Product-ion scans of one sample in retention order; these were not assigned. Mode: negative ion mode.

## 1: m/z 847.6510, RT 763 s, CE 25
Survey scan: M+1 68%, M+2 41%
78.9581:6
168.0429:22
797.6567:100

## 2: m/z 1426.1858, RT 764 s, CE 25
301.9026:29
306.2037:18
511.3997:22
680.3778:17
797.6532:100

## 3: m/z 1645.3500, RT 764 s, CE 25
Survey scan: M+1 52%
78.9582:19
168.0429:27
771.6417:94
772.6450:89
797.6573:100
798.6613:96

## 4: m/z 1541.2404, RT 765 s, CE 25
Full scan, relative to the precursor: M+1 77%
281.2496:100
309.2819:16
335.2973:11
464.3172:9
728.5635:52
754.5799:7

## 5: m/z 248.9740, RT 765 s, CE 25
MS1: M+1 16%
248.9741:100

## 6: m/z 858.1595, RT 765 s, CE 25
78.9582:15
168.0429:43
797.6573:77
798.6614:100

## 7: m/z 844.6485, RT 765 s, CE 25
78.9582:31
96.9687:4
152.9956:63
279.2334:20
281.2496:53
283.2651:12
301.9488:12
307.2660:24
335.2969:52
337.3120:4
339.3281:100
417.2439:12
419.2583:8
435.2548:4
466.3287:4
475.3211:61
475.3921:6
493.3331:20
757.5787:80
784.6301:46

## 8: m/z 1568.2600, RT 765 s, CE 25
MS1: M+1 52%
307.2662:12
309.2808:8
335.2973:100
336.3004:29
436.2842:5
754.5792:37
755.5835:36

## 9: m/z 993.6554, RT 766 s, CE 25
89.0236:10
101.0240:8
112.9849:100
113.0235:7
119.0342:6
179.0553:6
180.9729:11
360.4073:4
410.7222:4
676.6318:5
797.6550:8
947.7157:29

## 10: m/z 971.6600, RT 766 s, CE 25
83.0130:5
85.0287:9
87.0082:8
89.0236:100
90.0268:6
95.0131:4
101.0237:79
102.0272:7
113.0237:50
114.0279:6
115.9203:11
119.0343:40
130.9833:16
131.0348:12
143.0349:25
149.0445:5
158.9779:53
161.0449:30
179.0559:43
180.0599:5
221.0689:8
301.9037:9
365.3438:5
366.3505:8
646.6144:7
647.6202:34
791.6673:12
809.6679:18

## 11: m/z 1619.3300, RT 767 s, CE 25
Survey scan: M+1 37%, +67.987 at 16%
78.9579:8
168.0428:14
771.6416:100
772.6454:92

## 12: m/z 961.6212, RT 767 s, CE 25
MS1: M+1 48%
118.9657:4
146.9610:27
174.9559:100

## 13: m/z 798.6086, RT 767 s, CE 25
78.9582:40
122.9846:5
168.0428:100
169.0465:9

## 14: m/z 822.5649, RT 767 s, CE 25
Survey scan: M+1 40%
168.0431:9
211.0107:5
305.2502:10
307.2671:11
309.2817:7
335.2971:100
383.8810:4
418.2789:5
436.2870:13
615.1009:5
754.5804:34
772.6469:52

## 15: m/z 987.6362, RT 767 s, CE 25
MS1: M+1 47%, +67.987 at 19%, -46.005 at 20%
146.9608:28
174.9559:100

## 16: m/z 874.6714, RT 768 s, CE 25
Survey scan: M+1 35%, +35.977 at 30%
138.0512:29
328.2371:41
329.2450:36
421.3911:35
449.4088:34
458.1263:39
687.8350:34
797.6583:100

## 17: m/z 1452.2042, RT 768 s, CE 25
222.1372:18
724.1445:18
754.2006:19
784.4579:18
797.6601:100
1305.6993:19
1418.2809:20

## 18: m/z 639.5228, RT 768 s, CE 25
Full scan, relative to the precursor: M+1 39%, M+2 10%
245.2077:47
301.9025:100
341.9978:51
522.5491:56

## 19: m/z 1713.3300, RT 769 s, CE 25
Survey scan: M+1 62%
112.9850:100
771.6416:8
772.6478:8
797.6557:12
798.6572:10

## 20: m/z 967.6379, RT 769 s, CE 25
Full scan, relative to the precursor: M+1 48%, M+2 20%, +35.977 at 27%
112.9850:100
180.9725:11
771.6405:11

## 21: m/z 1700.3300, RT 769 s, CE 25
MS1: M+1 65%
77.2887:7
77.3604:8
78.9581:10
92.7837:9
116.4952:7
167.9387:8
168.0429:19
281.2505:18
352.6027:10
771.6395:14
797.6580:100
798.6612:92
864.3926:10
1058.4492:9
1631.4026:11

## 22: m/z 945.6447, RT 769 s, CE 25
85.0289:9
87.0080:9
89.0236:100
95.0132:5
97.0288:10
101.0236:78
113.0237:48
115.9204:15
119.0343:40
130.9836:22
131.0350:5
143.0345:25
158.9775:67
161.0455:28
162.0486:8
170.1113:5
179.0558:47
180.0586:6
231.1502:5
301.9485:9
407.9678:5
620.6026:11
621.6079:23
765.6457:7
783.6591:24

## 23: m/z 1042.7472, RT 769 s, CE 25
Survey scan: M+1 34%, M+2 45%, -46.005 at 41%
89.0237:86
99.9976:47
101.0237:60
119.0117:52
183.2144:52
184.2133:45
287.8878:56
672.6403:65
772.0988:64
996.7537:100

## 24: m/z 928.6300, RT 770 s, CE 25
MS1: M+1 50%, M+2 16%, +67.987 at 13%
112.9850:100

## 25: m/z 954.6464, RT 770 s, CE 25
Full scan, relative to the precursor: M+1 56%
112.9849:100
114.1163:4
232.9806:5

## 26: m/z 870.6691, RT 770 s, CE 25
78.9580:34
89.0234:7
101.0239:8
119.0347:5
152.9953:58
281.2499:43
283.2661:10
305.2505:8
307.2671:5
333.2798:8
335.2967:9
337.3136:5
361.3136:5
365.3439:100
417.2426:16
419.2619:6
501.3367:59
519.3495:19
644.5992:6
783.5935:63
808.2809:5
810.6406:15
824.6738:9

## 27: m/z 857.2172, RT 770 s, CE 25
78.9581:4
168.0429:17
797.6575:100

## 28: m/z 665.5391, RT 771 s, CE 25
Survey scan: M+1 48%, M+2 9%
84.1038:90
84.3971:94
84.5630:89
131.9339:100
159.3839:85
273.9174:91

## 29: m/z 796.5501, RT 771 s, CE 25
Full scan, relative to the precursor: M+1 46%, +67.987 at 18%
78.9585:6
101.0239:4
168.0432:9
220.7692:4
281.2498:100
301.8993:10
305.2499:69
305.2869:6
309.2815:14
311.2965:26
335.2958:4
464.3176:7
728.5599:40

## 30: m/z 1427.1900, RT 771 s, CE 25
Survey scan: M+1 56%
96.2607:83
98.4412:74
116.8130:77
118.4096:73
273.4845:69
275.6136:68
766.0875:79
771.6389:89
772.6401:100

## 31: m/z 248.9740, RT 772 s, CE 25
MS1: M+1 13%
112.9850:14
125.0273:1
180.9119:1
248.9740:100

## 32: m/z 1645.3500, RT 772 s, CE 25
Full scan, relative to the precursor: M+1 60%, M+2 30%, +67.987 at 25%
78.9580:20
168.0428:33
771.6417:96
771.7996:6
772.6458:86
797.6574:100
798.6617:92

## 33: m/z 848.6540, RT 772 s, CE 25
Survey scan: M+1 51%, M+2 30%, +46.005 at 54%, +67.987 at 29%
78.9580:14
143.1299:5
168.0429:25
257.8647:5
262.2815:5
287.7018:5
303.2320:7
317.3414:5
327.2353:9
328.2374:7
335.2975:46
339.3296:6
340.3333:6
462.3017:6
569.2632:6
716.6048:6
730.3324:6
771.6363:16
780.5883:16
797.6589:6
798.6622:100

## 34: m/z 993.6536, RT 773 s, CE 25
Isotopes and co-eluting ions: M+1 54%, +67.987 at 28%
112.9849:100
180.9733:11
797.6561:10

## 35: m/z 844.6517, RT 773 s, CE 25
78.9581:38
89.0238:13
96.9689:5
101.0239:6
113.0238:5
119.0346:6
152.9955:64
253.2186:10
279.2352:9
281.2494:42
283.2655:6
307.2658:17
335.2976:17
339.3283:100
367.3603:27
417.2432:17
419.2590:5
422.4034:12
475.3213:58
493.3323:22
503.3589:11
757.5783:79
784.6273:22
798.6501:10

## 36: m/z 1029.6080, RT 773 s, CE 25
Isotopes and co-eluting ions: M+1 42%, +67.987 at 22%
146.9607:11
174.9559:100
242.9443:17
246.8275:5
338.3148:5
378.0483:5
378.1015:6
686.1689:6

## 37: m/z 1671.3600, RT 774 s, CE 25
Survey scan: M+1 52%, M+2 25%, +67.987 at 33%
78.9582:10
168.0426:15
797.6570:100
798.6609:99

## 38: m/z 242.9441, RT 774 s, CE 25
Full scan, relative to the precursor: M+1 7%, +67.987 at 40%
146.9608:26
174.9560:100

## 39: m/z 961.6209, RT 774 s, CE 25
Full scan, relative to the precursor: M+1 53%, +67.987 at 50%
146.9607:25
174.9560:100

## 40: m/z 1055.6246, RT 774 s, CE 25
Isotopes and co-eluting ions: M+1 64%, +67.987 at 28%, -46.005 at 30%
146.9605:10
174.9559:100
242.9446:13

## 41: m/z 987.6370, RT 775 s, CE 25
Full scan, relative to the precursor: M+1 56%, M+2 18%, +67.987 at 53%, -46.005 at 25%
146.9607:24
174.9559:100

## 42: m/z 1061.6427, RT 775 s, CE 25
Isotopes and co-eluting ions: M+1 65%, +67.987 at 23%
112.9849:100
180.9729:10
248.9597:7

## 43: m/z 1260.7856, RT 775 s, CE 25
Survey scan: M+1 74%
112.9848:100
118.0010:40
161.0453:38
217.8363:40
302.0083:35
1110.0615:46

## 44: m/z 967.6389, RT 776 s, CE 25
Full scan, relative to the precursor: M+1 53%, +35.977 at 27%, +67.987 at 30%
112.9849:100
135.8263:6
180.9732:11
581.0894:6
603.8718:6
771.6413:9

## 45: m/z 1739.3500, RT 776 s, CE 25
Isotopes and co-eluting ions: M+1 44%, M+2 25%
112.9849:100
797.6588:26
798.6595:23

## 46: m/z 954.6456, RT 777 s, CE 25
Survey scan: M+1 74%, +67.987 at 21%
112.9850:100
417.7177:6
622.3491:6
703.8773:6

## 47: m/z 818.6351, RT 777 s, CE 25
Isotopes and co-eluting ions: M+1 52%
255.2340:5
281.2498:100
282.2540:8
309.2812:9
327.2339:5
341.3732:4
357.2820:28
447.5333:4
729.1225:4
758.6110:46
818.6232:7

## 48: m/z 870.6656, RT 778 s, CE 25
78.9580:23
89.0235:16
101.0238:8
112.9845:10
152.9958:66
279.2320:11
281.2496:52
283.2646:9
305.2495:100
332.1435:7
333.2803:47
365.3447:94
367.3579:11
417.2451:17
470.2737:7
501.3380:60
519.3473:18
644.6003:11
783.5943:88
810.6475:59
824.6717:17

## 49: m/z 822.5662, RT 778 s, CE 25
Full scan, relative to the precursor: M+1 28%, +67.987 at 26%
83.9601:5
156.9272:6
188.2353:6
193.9284:5
216.2380:5
265.2439:5
279.2324:7
281.2483:6
303.2340:28
305.2500:21
307.2654:100
309.2804:6
335.2966:24
337.3133:7
446.3150:6
464.3195:9
754.5830:35
772.6463:17

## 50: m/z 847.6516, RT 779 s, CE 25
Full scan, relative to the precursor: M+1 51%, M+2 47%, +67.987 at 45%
78.9582:4
168.0430:16
797.6568:100

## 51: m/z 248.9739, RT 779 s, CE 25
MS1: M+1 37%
112.9850:25
248.9741:100

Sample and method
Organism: Homo sapiens
Instrument: ABI Sciex 6600 TripleTOF
Study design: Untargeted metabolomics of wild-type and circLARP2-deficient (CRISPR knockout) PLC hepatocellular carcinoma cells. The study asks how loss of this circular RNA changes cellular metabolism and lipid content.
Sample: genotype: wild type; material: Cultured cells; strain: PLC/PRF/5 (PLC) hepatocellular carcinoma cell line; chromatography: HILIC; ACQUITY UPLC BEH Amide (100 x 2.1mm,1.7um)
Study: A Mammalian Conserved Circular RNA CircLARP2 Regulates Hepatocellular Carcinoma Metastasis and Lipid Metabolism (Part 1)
